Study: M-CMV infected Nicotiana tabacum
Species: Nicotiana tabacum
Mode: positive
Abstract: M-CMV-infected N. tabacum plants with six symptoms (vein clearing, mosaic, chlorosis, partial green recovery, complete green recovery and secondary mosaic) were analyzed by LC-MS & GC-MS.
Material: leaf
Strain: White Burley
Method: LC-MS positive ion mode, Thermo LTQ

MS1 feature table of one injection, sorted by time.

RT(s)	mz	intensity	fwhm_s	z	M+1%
312	855.0	1.2e4	6	-	-
312	411.4	9.9e3	8	-	-
312	485.4	9.9e3	3	-	-
312	599.4	9.0e3	4	-	-
313	271.3	2.9e4	3	-	-
313	591.6	2.7e4	2	1	51
313	174.2	2.5e4	2	-	-
313	368.6	2.3e4	2	-	-
313	260.2	2.0e4	8	-	-
313	401.6	1.8e4	7	-	-
313	903.8	1.5e4	3	-	-
313	681.7	1.1e4	6	-	-
313	141.1	1.1e4	6	-	-
313	175.2	9.7e3	2	-	-
313	781.9	9.5e3	8	-	-
313	299.4	2.4e4	2	-	-
313	982.1	1.7e4	2	1	47
313	744.5	9.3e3	5	-	-
314	354.4	3.9e4	2	-	-
314	457.1	3.8e4	2	1	46
314	229.3	2.9e4	5	-	-
314	373.4	2.4e4	3	-	-
314	381.4	2.0e4	5	-	-
314	379.4	4.4e4	4	1	32
314	376.3	2.8e4	4	-	-
314	978.6	1.6e4	2	-	-
314	369.5	2.6e4	6	-	-
314	862.8	1.9e4	10	1	49
314	382.5	1.8e4	2	-	-
314	731.8	1.6e4	7	1	53
314	364.3	1.5e4	4	-	-
314	766.4	1.3e4	5	-	-
314	536.4	1.2e4	5	-	-
314	630.7	9.1e3	2	-	-
314	625.5	8.8e3	3	-	-
315	882.1	5.0e4	7	1	35
315	683.3	4.5e4	2	1	56
315	321.4	4.1e4	5	-	-
315	344.4	3.6e4	2	-	-
315	378.7	3.2e4	4	-	-
315	888.7	2.9e4	3	1	57
315	880.9	2.7e4	9	-	-
315	397.3	2.3e4	2	1	31
315	291.3	2.1e4	2	-	-
315	262.1	1.9e4	6	-	-
315	363.4	1.9e4	2	-	-
315	390.5	1.5e4	5	-	-
315	788.6	1.4e4	7	-	-
315	835.0	1.2e4	6	-	-
315	557.4	1.1e4	4	-	-
315	878.6	1.0e4	3	-	-
315	603.8	9.5e3	5	-	-
315	414.5	9.4e3	5	-	-
315	607.5	2.5e4	4	1	51
315	269.3	2.1e4	5	-	-
315	622.1	1.7e4	4	-	-
315	265.3	1.4e4	4	-	-
315	624.6	9.2e3	7	-	-
316	729.5	5.2e4	2	1	35
316	294.2	3.4e4	2	-	-
316	768.4	3.4e4	5	1	77
316	307.2	3.3e4	3	-	-
316	95.3	3.2e4	4	-	-
316	356.2	3.2e4	3	-	-
316	695.7	2.9e4	2	-	-
316	478.3	2.7e4	2	1	37
316	385.2	2.5e4	4	-	-
316	105.0	2.3e4	14	-	-
316	836.3	1.4e4	4	1	53
316	912.9	1.3e4	4	-	-
316	865.8	1.3e4	6	-	-
316	606.7	1.3e4	7	-	-
316	681.1	1.1e4	2	-	-
316	350.3	1.0e4	8	-	-
316	275.3	9.1e3	6	-	-
316	739.4	2.1e4	2	1	34
316	483.4	1.9e4	3	-	-
316	916.1	1.4e4	5	-	-
316	665.4	1.4e4	3	-	-
316	797.8	9.8e3	3	-	-
317	355.2	3.1e4	7	-	-
317	879.6	1.6e4	2	-	-
317	905.3	1.4e4	3	-	-
317	720.8	1.2e4	4	-	-
317	627.4	8.8e3	9	-	-
317	674.8	4.5e4	3	-	-
317	723.8	3.2e4	2	1	54
317	681.8	2.5e4	2	-	-
317	738.3	1.6e4	3	-	-
317	267.3	1.4e4	23	-	-
317	771.3	1.3e4	3	-	-
317	856.6	1.3e4	10	-	-
317	718.3	1.2e4	5	-	-
317	193.2	1.1e4	5	-	-
317	884.8	1.1e4	7	-	-
317	713.8	1.0e4	9	-	-
317	962.1	9.4e3	5	-	-
317	719.3	9.4e3	10	-	-
317	629.7	8.9e3	3	-	-
317	735.5	8.8e3	5	-	-
318	881.7	3.3e4	2	-	-
318	389.4	2.9e4	4	-	-
318	383.5	2.1e4	4	-	-
318	680.0	2.1e4	2	-	-
318	270.3	1.5e4	4	-	-
318	745.6	8.5e3	5	-	-
318	933.6	1.1e4	4	-	-
318	711.9	1.0e4	5	-	-
318	618.9	1.9e4	2	-	-
318	334.4	1.4e4	4	-	-
318	913.6	1.1e4	3	-	-
318	917.8	1.0e4	6	-	-
318	892.9	9.5e3	4	-	-
319	531.4	4.0e4	2	-	-
319	743.6	2.7e4	2	1	38
319	220.2	2.4e4	2	-	-
319	327.4	2.3e4	4	-	-
319	314.3	2.1e4	2	-	-
319	614.5	1.9e4	1	1	58
319	372.3	1.9e4	4	-	-
319	766.0	1.1e4	4	-	-
319	784.6	1.0e4	2	-	-
319	641.6	9.6e3	7	-	-
319	890.7	9.6e3	10	-	-
319	751.0	9.6e3	2	-	-
319	122.2	9.1e3	5	-	-
319	149.1	4.3e4	3	-	-
319	638.1	2.9e4	2	-	-
319	294.5	2.7e4	3	-	-
319	313.3	2.1e4	4	-	-
319	667.6	9.1e3	7	-	-
320	503.5	3.4e4	2	-	-
320	294.7	2.9e4	5	-	-
320	838.1	1.1e4	2	-	-
320	644.8	1.0e4	8	-	-
320	898.7	9.8e3	3	-	-
320	522.9	2.5e4	2	-	-
320	581.4	1.5e4	3	-	-
320	378.3	1.5e4	5	-	-
320	682.3	1.5e4	2	-	-
320	950.6	9.1e3	6	-	-
321	306.2	3.3e4	3	-	-
321	774.7	1.0e4	5	-	-
321	668.9	9.5e3	3	-	-
321	293.3	3.6e4	3	-	-
321	337.4	1.2e4	5	-	-
321	347.4	1.2e4	2	-	-
321	673.8	1.1e4	3	-	-
321	924.4	9.9e3	7	-	-
321	721.8	2.8e4	13	-	-
321	912.6	2.4e4	4	-	-
321	932.3	2.0e4	4	1	53
321	904.8	1.8e4	3	-	-
321	891.6	1.7e4	12	-	-
321	631.8	1.6e4	6	-	-
321	699.0	1.4e4	3	-	-
321	907.0	1.4e4	3	-	-
321	775.9	1.4e4	5	-	-
321	963.0	1.2e4	2	-	-
321	866.3	1.2e4	7	-	-
321	282.3	1.0e4	19	-	-
321	642.6	9.9e3	10	-	-
321	687.8	8.9e3	3	-	-
322	227.1	2.7e4	15	-	-
322	886.8	2.7e4	4	-	-
322	685.6	1.1e4	2	-	-
322	735.8	1.0e4	4	-	-
322	200.3	3.9e4	2	-	-
322	552.0	2.2e4	3	-	-
322	895.9	1.1e4	3	-	-
322	276.3	1.0e4	3	-	-
322	814.8	9.6e3	3	-	-
323	885.1	1.9e4	2	-	-
323	935.8	1.7e4	3	-	-
323	862.4	1.6e4	5	-	-
323	924.9	1.4e4	4	1	92
323	958.0	1.3e4	4	-	-
323	392.3	1.2e4	9	-	-
323	336.4	8.6e3	5	-	-
323	322.3	5.0e4	2	-	-
323	395.4	1.8e4	7	-	-
323	893.7	1.7e4	4	1	69
323	884.1	1.4e4	6	-	-
323	352.4	1.2e4	2	-	-
324	369.4	4.7e4	3	-	-
324	386.0	4.4e4	2	1	40
324	308.3	2.5e4	4	-	-
324	865.1	2.2e4	7	-	-
324	834.9	1.9e4	3	1	44
324	836.9	1.7e4	3	-	-
324	833.9	1.3e4	13	-	-
324	245.3	1.3e4	5	-	-
324	265.3	1.2e4	11	-	-
324	368.7	1.2e4	6	-	-
324	956.2	8.5e3	5	-	-
324	872.9	3.7e4	9	1	47
324	391.3	3.7e4	17	-	-
324	904.5	3.2e4	5	1	62
324	907.7	2.6e4	13	-	-
324	854.9	2.5e4	4	-	-
